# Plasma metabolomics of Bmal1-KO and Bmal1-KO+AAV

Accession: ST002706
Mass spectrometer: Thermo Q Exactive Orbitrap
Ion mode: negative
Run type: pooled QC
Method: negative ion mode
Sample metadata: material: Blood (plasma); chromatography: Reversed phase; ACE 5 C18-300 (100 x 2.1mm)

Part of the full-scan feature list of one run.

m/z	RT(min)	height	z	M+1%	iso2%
192.978	2.47	5.6e4	-	-	-
267.030	2.47	4.7e4	-	-	-
185.006	2.47	4.5e4	-	-	-
206.988	2.47	2.2e4	-	-	-
287.037	2.47	2.1e4	-	-	-
221.965	2.47	1.9e4	-	-	-
389.070	2.47	1.1e5	1	15	13
333.942	2.48	2.5e4	-	-	-
286.983	2.49	3.1e4	-	-	-
100.004	2.49	5.9e4	-	-	-
92.006	2.51	6.6e4	-	-	-
248.919	2.51	1.9e4	-	-	-
230.955	2.54	2.6e4	-	-	-
256.955	2.55	6.0e4	-	-	-
192.928	2.55	3.0e4	-	-	-
136.910	2.55	2.2e4	-	-	-
294.953	2.55	2.0e4	1	16	-
92.007	2.56	6.7e4	-	-	-
326.903	2.58	2.2e4	-	-	-
100.004	2.58	5.2e4	-	-	-
378.918	2.59	2.6e4	-	-	-
240.911	2.60	2.4e4	-	-	-
174.002	2.62	3.1e4	-	-	-
90.992	2.63	3.7e4	-	-	-
92.007	2.64	6.5e4	-	-	-
492.428	2.65	8.6e4	1	20	-
397.276	2.65	6.3e4	1	19	-
587.579	2.65	5.7e4	1	31	-
491.422	2.65	3.0e4	-	-	-
586.573	2.65	2.9e4	-	-	-
228.124	2.65	1.9e4	-	-	-
286.080	2.65	1.2e5	1	11	-
225.128	2.65	7.1e4	-	-	-
294.088	2.65	3.3e4	1	11	-
252.163	2.65	2.4e4	-	-	-
354.067	2.65	2.3e4	-	-	-
276.125	2.66	1.5e5	1	9	-
270.108	2.66	1.1e5	1	10	-
254.130	2.66	6.2e4	1	18	-
198.108	2.66	5.4e4	-	-	-
303.289	2.66	5.0e4	1	15	-
344.112	2.66	4.8e4	-	-	-
285.072	2.66	4.0e4	-	-	-
577.517	2.66	2.1e4	-	-	-
139.144	2.66	1.6e5	-	-	-
207.131	2.66	1.4e5	-	-	-
583.537	2.66	4.4e4	1	23	-
338.095	2.66	4.2e4	-	-	-
482.365	2.66	2.6e4	1	14	-
412.099	2.66	2.4e4	-	-	-
274.129	2.66	2.0e4	-	-	-
236.138	2.66	2.0e4	-	-	-
488.385	2.67	5.9e4	1	13	-
275.118	2.67	2.3e4	-	-	-
579.494	2.68	3.7e4	1	15	-
393.234	2.68	3.7e4	-	-	-
573.475	2.68	3.0e4	-	-	-
387.213	2.68	1.9e4	-	-	-
484.343	2.69	4.8e4	-	-	-
299.246	2.69	3.9e4	-	-	-
478.323	2.69	3.7e4	-	-	-
569.432	2.69	4.2e4	1	16	-
290.045	2.69	3.0e4	-	-	-
276.017	2.69	4.8e4	-	-	-
575.451	2.69	3.3e4	-	-	-
281.029	2.69	2.7e4	-	-	-
135.104	2.70	6.3e4	-	-	-
250.087	2.70	6.2e4	1	13	11
340.069	2.70	5.0e4	-	-	-
203.091	2.70	5.0e4	-	-	-
134.092	2.70	2.7e4	-	-	-
215.065	2.70	2.5e4	-	-	-
244.067	2.70	2.5e4	-	-	-
408.057	2.70	2.3e4	-	-	-
188.046	2.70	1.9e4	-	-	-
266.064	2.70	1.5e5	1	5	-
92.007	2.70	6.9e4	-	-	-
295.204	2.70	5.0e4	-	-	-
194.066	2.70	4.8e4	-	-	-
289.184	2.70	4.2e4	-	-	-
272.082	2.71	1.5e5	-	-	-
282.037	2.71	1.1e5	1	3	-
260.045	2.71	4.8e4	1	14	15
83.036	2.71	3.7e4	-	-	-
402.038	2.71	2.2e4	-	-	-
350.025	2.71	2.0e4	-	-	-
221.085	2.71	6.5e4	-	-	-
334.051	2.71	5.6e4	-	-	-
559.369	2.71	2.7e4	1	12	-
202.079	2.71	2.0e4	-	-	-
480.300	2.72	5.1e4	-	-	-
565.389	2.72	4.6e4	-	-	-
389.191	2.72	4.4e4	-	-	-
383.170	2.72	3.4e4	-	-	-
571.408	2.72	3.1e4	-	-	-
468.260	2.72	2.2e4	-	-	-
474.280	2.72	5.8e4	1	10	-
248.121	2.72	2.5e4	-	-	-
236.059	2.73	6.0e4	1	11	-
304.047	2.73	2.1e4	-	-	-
